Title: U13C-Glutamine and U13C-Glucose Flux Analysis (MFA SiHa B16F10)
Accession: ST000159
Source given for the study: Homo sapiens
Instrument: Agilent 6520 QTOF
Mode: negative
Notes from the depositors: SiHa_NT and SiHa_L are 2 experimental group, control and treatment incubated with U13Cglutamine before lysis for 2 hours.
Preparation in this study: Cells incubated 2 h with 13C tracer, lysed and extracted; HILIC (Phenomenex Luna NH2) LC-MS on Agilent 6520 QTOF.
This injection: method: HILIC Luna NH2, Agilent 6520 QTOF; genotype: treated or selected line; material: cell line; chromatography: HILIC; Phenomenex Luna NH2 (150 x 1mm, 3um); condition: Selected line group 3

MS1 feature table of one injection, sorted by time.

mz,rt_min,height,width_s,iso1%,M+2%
483.308,3.25,1.3e3,17,-,-
806.533,3.25,1.2e3,17,-,-
731.490,3.26,2.7e3,20,-,-
345.126,3.26,1.8e3,75,-,-
438.292,3.26,1.6e3,14,-,-
455.287,3.26,1.2e3,9,-,-
371.149,3.28,1.8e3,11,-,-
732.509,3.28,1.7e3,35,-,-
476.279,3.28,1.6e3,23,-,-
498.262,3.28,1.4e3,17,-,-
305.009,3.30,1.2e3,44,-,-
305.218,3.31,1.3e3,16,-,-
812.534,3.31,1.2e3,12,-,-
390.269,3.33,3.2e3,16,-,-
757.519,3.33,2.3e3,4,-,-
847.549,3.33,2.1e3,22,-,-
313.166,3.33,1.5e3,18,-,-
809.541,3.33,1.1e3,10,-,-
251.132,3.33,1.1e3,10,-,-
291.199,3.35,2.0e3,16,-,-
315.120,3.35,1.4e3,29,-,-
183.012,3.35,1.4e3,18,-,-
365.156,3.35,1.2e3,6,-,-
388.252,3.36,1.6e3,19,-,-
277.179,3.36,1.4e3,10,-,-
451.269,3.36,1.3e3,22,-,-
237.111,3.36,1.0e3,9,-,-
691.457,3.38,1.9e3,20,51,-
848.550,3.38,1.3e3,22,84,-
812.547,3.41,2.0e3,25,-,-
465.160,3.45,1.5e3,20,-,-
742.523,3.45,1.0e3,28,-,-
862.561,3.45,1.0e3,21,56,-
811.543,3.46,2.1e3,23,-,-
731.511,3.46,1.6e3,6,-,-
362.237,3.46,1.4e3,16,-,-
222.054,3.46,1.1e3,9,-,-
724.505,3.48,2.1e3,51,-,-
277.182,3.48,1.7e3,12,-,-
353.149,3.48,1.0e3,9,-,-
146.027,3.51,1.9e3,108,-,-
662.472,3.51,9.8e2,27,-,-
767.529,3.53,1.9e3,11,-,-
355.288,3.53,1.9e3,21,-,-
689.495,3.53,1.2e3,9,-,-
741.502,3.53,1.1e3,14,-,-
693.470,3.55,3.0e3,25,54,-
702.505,3.55,1.1e3,22,-,-
199.083,3.55,1.0e3,5,-,-
120.042,3.56,1.3e3,14,-,-
499.361,3.56,1.3e3,25,-,-
507.304,3.56,1.1e3,18,-,-
728.520,3.58,1.5e3,44,-,-
729.522,3.58,1.5e3,40,-,-
731.519,3.58,1.4e3,15,-,-
739.514,3.60,2.7e3,40,-,-
784.557,3.60,1.8e3,25,-,-
337.309,3.60,1.7e3,17,30,-
345.130,3.60,1.7e3,26,-,-
643.431,3.60,1.4e3,14,52,-
201.023,3.60,1.3e3,15,-,-
768.536,3.60,1.3e3,18,-,-
838.560,3.60,1.2e3,13,-,-
617.453,3.60,1.0e3,10,-,-
825.560,3.61,3.0e3,35,56,-
331.268,3.61,1.5e3,18,-,-
245.095,3.61,1.3e3,16,-,-
643.437,3.61,1.2e3,32,-,-
286.100,3.61,1.2e3,28,-,-
311.161,3.63,3.5e3,4,-,-
329.256,3.63,2.8e3,13,-,-
688.496,3.63,1.9e3,28,-,-
342.246,3.63,1.6e3,20,-,-
793.532,3.63,1.3e3,11,59,-
805.562,3.63,1.3e3,15,-,-
528.331,3.63,1.3e3,20,-,-
61.989,3.63,1.2e3,44,-,-
422.223,3.63,1.1e3,11,-,-
230.997,3.65,2.4e3,15,-,-
616.471,3.65,2.0e3,23,-,-
358.242,3.65,1.7e3,18,-,-
740.515,3.65,1.7e3,23,66,-
195.069,3.65,1.3e3,20,-,-
299.259,3.65,1.3e3,28,-,-
308.188,3.65,1.2e3,14,-,-
502.297,3.65,1.1e3,21,-,-
305.247,3.66,2.5e3,16,-,-
727.515,3.66,1.9e3,45,-,-
442.187,3.66,1.2e3,10,-,-
806.554,3.66,1.1e3,37,-,-
311.292,3.68,3.4e3,21,-,-
121.030,3.68,1.7e3,21,-,-
714.503,3.68,1.7e3,40,-,-
325.279,3.68,1.6e3,21,-,-
354.248,3.68,1.3e3,9,-,-
515.327,3.68,1.3e3,19,-,-
540.334,3.68,1.1e3,18,-,-
295.263,3.68,1.1e3,17,-,-
134.047,3.70,3.0e3,33,-,-
365.341,3.70,2.9e3,17,32,-
307.264,3.70,2.3e3,17,-,-
514.315,3.70,2.1e3,26,-,-
710.477,3.70,1.3e3,34,54,-
224.088,3.70,1.3e3,19,-,-
839.572,3.70,1.0e3,8,61,-
457.309,3.70,9.8e2,14,-,-
791.544,3.71,3.4e3,37,-,-
371.154,3.71,2.1e3,61,-,-
243.072,3.71,1.0e3,8,-,-
471.336,3.71,1.0e3,8,-,-
707.493,3.71,1.0e3,31,-,-
301.215,3.73,1.6e3,22,-,-
353.143,3.73,1.2e3,9,-,-
329.253,3.75,2.7e3,12,-,-
339.325,3.75,2.0e3,19,-,-
813.561,3.75,1.9e3,33,-,-
380.156,3.75,1.8e3,16,-,-
310.281,3.75,1.7e3,19,-,-
470.349,3.75,1.5e3,23,-,-
373.289,3.75,1.5e3,6,-,-
377.233,3.75,1.3e3,19,-,-
403.305,3.75,1.1e3,20,-,-
303.232,3.76,3.0e3,23,-,-
241.072,3.76,1.8e3,20,-,-
495.348,3.76,1.5e3,19,-,-
343.163,3.76,1.0e3,9,-,-
171.135,3.76,9.8e2,8,-,-
468.330,3.78,1.5e3,21,-,-
373.295,3.78,1.4e3,22,-,-
463.321,3.78,1.3e3,17,-,-
272.102,3.78,1.1e3,28,-,-
199.078,3.80,2.6e3,31,-,-
465.167,3.80,2.0e3,34,-,-
445.368,3.80,1.1e3,8,-,-
743.525,3.80,1.0e3,4,-,-
261.252,3.81,3.5e3,22,20,-
832.650,3.81,3.2e3,31,-,-
259.245,3.81,2.8e3,20,-,-
267.235,3.81,2.0e3,13,-,-
792.551,3.83,1.8e3,25,64,-
271.228,3.83,1.7e3,26,-,-
807.577,3.83,1.6e3,33,-,-
465.308,3.83,1.6e3,26,-,-
539.327,3.83,1.4e3,34,-,-
320.145,3.83,1.4e3,16,-,-
213.090,3.83,1.3e3,8,-,-
358.236,3.83,1.3e3,8,-,-
275.106,3.83,1.2e3,39,-,-
740.527,3.85,1.8e3,13,-,-
351.219,3.86,2.4e3,19,-,-
442.316,3.86,1.4e3,21,-,-
486.282,3.86,1.3e3,29,-,-
820.533,3.86,1.0e3,17,-,-
214.095,3.88,3.1e3,40,-,-
170.079,3.88,2.4e3,45,-,-
263.259,3.88,2.4e3,17,-,-
484.245,3.88,1.7e3,5,-,-
499.375,3.88,1.6e3,22,-,-
265.263,3.88,1.5e3,15,-,-
366.111,3.88,1.2e3,11,-,-
435.297,3.88,1.1e3,11,-,-
537.318,3.90,2.9e3,26,40,-
270.250,3.90,1.6e3,20,-,-
300.201,3.90,1.4e3,24,-,-
816.553,3.90,1.4e3,15,-,-
325.183,3.90,9.8e2,13,-,-
211.078,3.91,3.7e3,102,-,-
254.220,3.91,2.1e3,20,-,-
660.460,3.93,2.4e3,33,-,-
482.175,3.93,1.9e3,25,-,-
143.034,3.93,1.7e3,85,-,-
85.030,3.93,1.4e3,90,-,-
392.293,3.93,1.1e3,7,-,-
439.296,3.93,1.0e3,24,-,-
227.029,3.93,9.7e2,12,-,-
217.037,3.95,2.0e3,27,-,-
304.051,3.95,1.9e3,52,-,-
538.324,3.95,1.2e3,18,-,-
475.136,3.95,1.1e3,18,-,-
481.308,3.95,1.0e3,5,-,-
93.035,3.96,2.0e3,66,-,-
407.156,3.96,1.5e3,33,-,-
417.074,3.96,1.4e3,54,-,-
226.019,3.96,1.3e3,13,-,-
533.290,3.96,1.3e3,25,-,-
265.266,3.96,1.3e3,13,-,-
239.127,3.96,9.8e2,18,-,-
814.555,3.98,3.3e3,44,54,-
226.075,3.98,1.1e3,37,-,-
284.165,4.00,1.9e3,23,-,-
478.297,4.00,1.3e3,7,-,-
242.222,4.00,1.1e3,10,-,-
741.541,4.00,1.0e3,20,-,-
838.560,4.01,2.2e3,22,-,-
845.593,4.01,1.4e3,11,-,-
233.221,4.01,1.2e3,18,-,-
60.018,4.01,9.9e2,27,-,-
399.112,4.01,9.8e2,7,-,-
299.136,4.03,2.4e3,22,-,-
555.271,4.03,1.4e3,15,-,-
114.030,4.03,1.2e3,41,-,-
447.136,4.03,1.2e3,24,-,-
131.194,4.03,1.2e3,51,-,-
225.187,4.03,9.7e2,27,-,-
829.633,4.05,2.6e3,23,56,24
535.303,4.05,1.7e3,29,-,-
376.146,4.05,1.5e3,31,-,-
231.215,4.05,1.4e3,20,-,-
821.569,4.05,1.4e3,23,-,-
558.209,4.05,1.4e3,15,-,-
148.049,4.05,1.0e3,27,-,-
392.289,4.05,9.8e2,37,-,-
882.523,4.06,3.3e3,23,-,-
101.025,4.06,1.6e3,50,-,-
152.041,4.06,1.5e3,20,-,-
182.075,4.06,1.5e3,72,-,-
768.561,4.06,1.2e3,14,-,-
312.164,4.08,3.4e3,30,-,-
512.303,4.08,3.1e3,29,-,-
804.566,4.08,3.0e3,47,-,-
367.357,4.08,2.4e3,27,32,-
298.150,4.08,1.5e3,12,-,-
277.143,4.10,2.8e3,28,-,-
284.266,4.10,2.4e3,23,-,-
704.575,4.10,1.6e3,33,-,-
166.059,4.10,1.5e3,49,-,-
353.050,4.10,1.5e3,29,-,-
367.027,4.10,1.4e3,15,-,-
290.052,4.10,1.3e3,26,-,-
229.203,4.10,1.0e3,13,-,-
968.001,4.10,1.0e3,69,-,-
559.209,4.11,3.7e3,82,-,-
910.552,4.11,3.2e3,25,-,-
507.274,4.11,2.1e3,25,38,-
515.309,4.11,2.1e3,26,-,-
284.160,4.11,1.9e3,15,-,-
513.306,4.11,1.9e3,24,-,-
907.536,4.11,1.8e3,26,-,-
713.495,4.11,1.7e3,31,-,-
845.580,4.11,1.5e3,4,-,-
122.045,4.11,1.4e3,36,-,-
331.269,4.11,1.4e3,10,-,-
517.319,4.11,1.1e3,28,-,-
404.137,4.11,1.0e3,12,-,-
723.504,4.11,1.0e3,16,-,-
180.062,4.13,3.3e3,53,-,-
380.156,4.13,2.8e3,25,-,-
288.053,4.13,1.6e3,51,-,-
110.046,4.15,3.1e3,45,-,-
767.551,4.15,2.4e3,29,-,-
146.081,4.15,1.4e3,27,-,-
377.146,4.16,3.5e3,44,-,-
827.577,4.16,2.3e3,34,-,-
831.506,4.16,2.1e3,18,55,-
356.174,4.16,1.7e3,48,-,-
806.513,4.16,1.5e3,16,-,-
782.550,4.16,1.3e3,17,-,-
489.294,4.16,1.0e3,20,-,-
154.062,4.18,3.7e3,52,-,-
220.052,4.18,2.3e3,50,-,-
213.185,4.18,2.3e3,28,-,-
117.038,4.18,2.1e3,70,-,-
199.073,4.18,2.0e3,6,-,-
298.147,4.18,1.7e3,29,-,-
320.142,4.18,9.9e2,11,-,-
712.492,4.20,3.5e3,26,-,-
484.248,4.20,3.3e3,24,-,-
847.586,4.20,2.6e3,5,-,-
299.128,4.20,2.1e3,13,-,-
805.564,4.20,1.8e3,14,-,-
815.590,4.20,1.7e3,13,-,-
170.081,4.20,1.7e3,8,-,-
188.987,4.20,1.4e3,14,-,-
290.047,4.20,1.3e3,12,-,-
148.047,4.20,1.0e3,17,-,-
177.042,4.20,1.0e3,68,-,-
909.555,4.21,3.6e3,24,-,-
564.229,4.21,2.9e3,37,-,-
258.153,4.21,1.2e3,9,-,-
177.040,4.21,1.1e3,30,-,-
275.106,4.21,1.1e3,8,-,-
908.541,4.21,1.1e3,14,-,-
60.045,4.21,1.0e3,64,-,-
805.508,4.23,2.5e3,7,-,-
120.040,4.23,1.8e3,89,-,-
828.578,4.23,1.6e3,33,-,-
343.161,4.23,1.4e3,27,-,-
901.553,4.23,1.3e3,20,-,-
186.081,4.23,1.2e3,43,-,-
444.232,4.23,1.2e3,23,-,-
359.122,4.23,1.0e3,16,-,-
161.045,4.25,3.4e3,72,17,-
869.553,4.25,2.9e3,28,-,-
805.488,4.25,2.6e3,14,-,-
870.570,4.25,2.3e3,45,-,-
71.015,4.25,1.8e3,37,-,-
433.146,4.25,1.6e3,44,-,-
817.550,4.25,1.4e3,19,-,-
902.557,4.25,1.2e3,25,-,-
485.273,4.25,1.1e3,23,-,-
768.550,4.25,1.0e3,17,-,-
842.552,4.26,3.2e3,35,75,-
430.220,4.26,3.0e3,25,-,-
841.552,4.26,2.5e3,43,-,-
819.534,4.26,2.2e3,21,70,-
243.064,4.26,1.8e3,59,-,-
821.549,4.26,1.7e3,14,-,-
91.032,4.26,1.7e3,54,-,-
822.535,4.26,1.7e3,18,-,-
851.553,4.26,1.5e3,26,-,-
895.577,4.26,1.5e3,17,89,108
407.154,4.26,1.4e3,14,-,-
894.579,4.26,1.4e3,13,-,-
120.044,4.26,1.3e3,7,-,-
389.307,4.26,1.0e3,20,-,-
911.562,4.28,3.2e3,12,-,-
482.280,4.28,2.1e3,11,-,-
876.565,4.28,1.5e3,24,58,-
813.534,4.28,1.3e3,11,-,-
899.567,4.28,1.2e3,42,-,-
848.565,4.30,2.5e3,9,-,-
816.547,4.30,2.4e3,9,-,-
809.509,4.30,2.1e3,16,-,-
90.021,4.30,1.5e3,62,-,-
849.557,4.30,1.3e3,19,-,-
818.543,4.30,1.2e3,21,-,-
900.567,4.30,1.1e3,20,-,-
793.537,4.30,9.7e2,9,-,-
911.569,4.31,3.2e3,32,-,-
293.176,4.31,2.7e3,39,23,-
875.562,4.31,1.4e3,18,-,-
740.539,4.31,1.2e3,4,-,-
286.105,4.31,1.2e3,38,-,-
844.557,4.33,2.9e3,35,67,76
850.550,4.33,2.5e3,24,-,-
812.519,4.33,2.1e3,17,-,-
407.158,4.33,1.9e3,8,-,-
299.255,4.33,1.8e3,7,-,-
898.578,4.33,1.5e3,24,-,-
258.146,4.33,1.3e3,9,-,-
852.558,4.33,1.1e3,30,-,-
601.237,4.33,1.0e3,15,-,-
847.556,4.35,3.3e3,15,69,-
168.066,4.35,1.8e3,35,-,-
893.579,4.35,1.8e3,43,-,-
900.581,4.35,1.1e3,25,-,-
824.536,4.36,1.3e3,23,-,-
701.573,4.36,1.1e3,11,-,-
297.139,4.40,3.0e3,45,-,-
874.568,4.40,2.3e3,32,-,-
146.080,4.40,1.3e3,31,-,-
270.149,4.41,1.8e3,38,-,-
304.160,4.43,3.3e3,43,-,-
205.160,4.43,1.0e3,31,-,-
389.307,4.45,1.7e3,90,-,-
225.079,4.46,1.0e3,12,-,-
212.084,4.48,3.1e3,13,-,-
407.155,4.48,2.2e3,42,-,-
357.158,4.48,1.2e3,12,-,-
600.233,4.50,1.9e3,77,-,-
271.224,4.50,1.5e3,23,-,-
568.494,4.50,1.5e3,22,44,-
220.056,4.50,1.0e3,16,-,-
807.511,4.51,1.7e3,13,-,-
483.259,4.51,1.7e3,11,-,-
213.085,4.53,3.2e3,50,-,-
227.089,4.53,2.4e3,8,-,-
299.105,4.53,1.9e3,8,-,-
199.074,4.55,1.5e3,22,-,-
272.102,4.56,2.0e3,74,-,-
365.122,4.56,1.2e3,24,-,-
304.039,4.56,1.0e3,7,-,-
868.574,4.58,2.5e3,81,-,-
428.179,4.58,2.2e3,21,-,-
807.504,4.58,1.7e3,10,-,-
701.584,4.58,9.8e2,15,-,-
873.575,4.60,2.4e3,5,-,-
299.096,4.60,1.9e3,18,-,-
365.117,4.60,1.3e3,15,-,-
805.556,4.60,1.0e3,9,-,-
305.101,4.60,1.0e3,27,-,-
479.175,4.61,1.7e3,38,44,-
271.226,4.63,1.4e3,22,-,-
200.081,4.65,1.8e3,45,-,-
230.122,4.65,1.4e3,31,-,-
875.575,4.65,1.2e3,21,-,-
345.121,4.66,1.3e3,6,-,-
467.175,4.66,1.0e3,8,-,-
867.573,4.68,3.3e3,71,-,-
284.119,4.68,1.3e3,20,-,-
601.233,4.68,1.1e3,73,-,-
763.515,4.70,2.1e3,34,-,-
227.082,4.70,2.1e3,9,-,-
846.566,4.70,1.5e3,26,-,-
470.226,4.71,3.2e3,32,-,-
212.081,4.71,2.4e3,4,-,-
436.168,4.71,1.7e3,89,-,-
849.594,4.71,1.3e3,8,-,-
315.152,4.73,2.2e3,6,-,-
789.532,4.73,2.1e3,43,-,-
